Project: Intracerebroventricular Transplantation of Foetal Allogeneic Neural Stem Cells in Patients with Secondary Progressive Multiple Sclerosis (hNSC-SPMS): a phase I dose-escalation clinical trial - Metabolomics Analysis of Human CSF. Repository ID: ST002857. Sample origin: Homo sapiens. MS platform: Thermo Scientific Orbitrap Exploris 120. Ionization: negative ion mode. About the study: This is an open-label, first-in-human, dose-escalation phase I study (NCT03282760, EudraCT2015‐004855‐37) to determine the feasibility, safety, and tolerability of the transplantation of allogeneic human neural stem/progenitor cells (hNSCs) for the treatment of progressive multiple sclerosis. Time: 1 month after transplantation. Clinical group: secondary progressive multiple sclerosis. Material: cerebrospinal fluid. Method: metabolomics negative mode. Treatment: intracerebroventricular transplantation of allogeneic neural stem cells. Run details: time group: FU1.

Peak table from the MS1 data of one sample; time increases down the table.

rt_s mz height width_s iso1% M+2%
229 88.9880 3.9e5 2 - -
229 157.1234 3.8e5 3 9 -
229 240.8708 2.2e5 11 - -
229 238.8701 1.4e5 11 - -
229 203.8689 1.1e5 4 - -
229 205.8672 9.1e4 4 - -
230 171.1391 4.4e5 2 10 -
230 234.8721 1.4e5 5 - -
230 242.8727 8.3e4 9 - -
230 116.9344 2.8e5 8 - -
230 237.8712 1.4e5 12 - -
230 162.8935 1.3e5 55 - -
230 271.2279 1.2e5 3 - -
230 239.8715 7.8e4 11 - -
230 236.8705 7.6e4 9 - -
230 130.9312 4.4e5 6 - -
230 132.9294 2.0e5 5 - -
231 114.9362 6.2e5 5 - -
231 172.9579 2.9e5 9 - -
231 185.1547 1.4e5 2 - -
231 339.0028 8.8e4 12 - -
231 195.9058 6.4e5 16 - -
231 154.9474 7.4e4 9 - -
231 328.9844 6.9e4 5 - -
231 146.9261 6.4e4 3 - -
232 199.1703 2.3e5 2 11 -
232 167.0377 2.0e5 9 - -
232 118.9269 1.8e5 19 - -
232 204.9706 1.2e5 4 - -
232 272.8832 5.6e5 11 - -
232 383.1895 3.8e5 3 20 -
232 192.9114 2.2e5 14 - -
232 273.8831 1.2e5 9 - -
232 379.2521 8.2e4 3 24 -
232 365.2674 7.5e4 2 - -
233 176.8953 7.4e4 13 - -
233 225.1860 1.4e5 2 - -
233 329.2698 9.2e4 3 21 -
233 149.0096 2.6e5 9 - -
233 213.1860 1.1e5 4 21 -
234 220.9136 1.2e5 40 - -
234 133.0143 7.2e4 18 - -
234 157.1234 1.6e5 32 - -
234 196.9101 6.7e4 13 - -
235 96.9601 3.6e5 2 - -
235 389.0765 9.6e4 31 - -
235 239.2016 6.1e4 8 - -
235 227.2017 2.5e5 17 - -
236 78.9591 8.4e4 18 - -
236 191.0197 2.2e5 9 - -
238 161.1004 1.3e5 15 - -
239 96.9601 4.1e5 9 - -
239 96.9697 3.5e5 20 - -
239 244.9394 6.2e4 10 - -
239 196.8949 6.6e4 10 - -
240 191.0198 3.0e5 11 7 -
241 294.8312 8.1e4 9 - -
241 167.0377 1.4e5 2 - -
241 216.8538 3.0e5 10 - -
242 256.8463 1.6e5 14 - -
242 217.8540 8.1e4 9 - -
244 149.0096 2.0e5 19 - -
244 167.0377 1.4e5 3 - -
244 178.9030 6.6e4 38 - -
245 78.9189 4.0e5 40 - -
248 166.0405 1.9e5 17 - -
248 389.3087 1.3e5 8 - -
249 65.0145 1.9e5 19 - -
250 286.9738 1.4e5 12 - -
250 310.9350 1.0e5 6 - -
250 328.9844 8.3e4 5 - -
250 204.9706 2.4e5 22 - -
250 181.0095 2.4e5 8 - -
250 246.9812 2.1e5 11 8 -
250 270.9424 1.3e5 8 - -
250 352.9454 1.2e5 6 - -
250 392.9381 7.1e4 6 - -
251 142.0203 1.6e5 6 - -
251 176.9837 9.4e4 12 - -
251 162.9601 8.3e4 14 - -
251 228.9319 6.2e4 10 - -
251 182.9887 7.0e4 6 - -
251 222.9367 6.3e4 32 - -
252 314.0823 7.0e4 15 - -
254 167.0377 1.2e5 2 - -
257 106.0411 1.4e5 19 - -
257 389.3088 1.1e5 3 - -
258 167.0377 1.2e5 22 - -
261 93.0207 1.4e5 40 - -
261 149.0096 1.3e5 13 - -
261 181.0094 1.2e5 4 - -
263 98.0248 1.5e5 22 - -
263 109.0408 9.7e4 29 - -
264 97.0408 9.7e4 20 - -
265 166.0405 1.6e5 5 - -
265 98.0248 1.6e5 2 - -
266 98.0248 1.6e5 4 - -
267 96.9697 1.7e5 12 - -
269 314.0823 6.2e4 4 - -
269 93.0207 1.2e5 4 - -
271 93.0207 1.2e5 4 - -
272 98.0248 1.6e5 3 - -
272 166.0405 1.4e5 18 - -
274 98.0248 1.8e5 3 - -
274 93.0207 1.2e5 1 - -
275 114.9341 1.6e5 11 - -
279 124.0404 6.2e4 38 - -
280 389.3087 7.2e4 2 - -
280 167.0377 8.7e4 9 - -
281 93.0207 1.4e5 9 - -
282 157.1234 1.1e5 31 - -
285 389.3087 6.4e4 3 - -
285 115.0513 1.0e5 39 - -
286 75.0088 1.8e5 19 - -
286 114.9341 1.4e5 12 - -
286 162.8935 1.4e5 6 - -
287 93.0207 1.2e5 3 - -
288 109.0408 7.3e4 7 - -
290 93.0207 1.3e5 4 - -
291 187.0099 1.5e5 15 - -
292 167.0377 8.0e4 5 - -
295 96.9697 1.3e5 7 - -
296 93.0207 1.2e5 5 - -
299 93.0207 1.2e5 4 - -
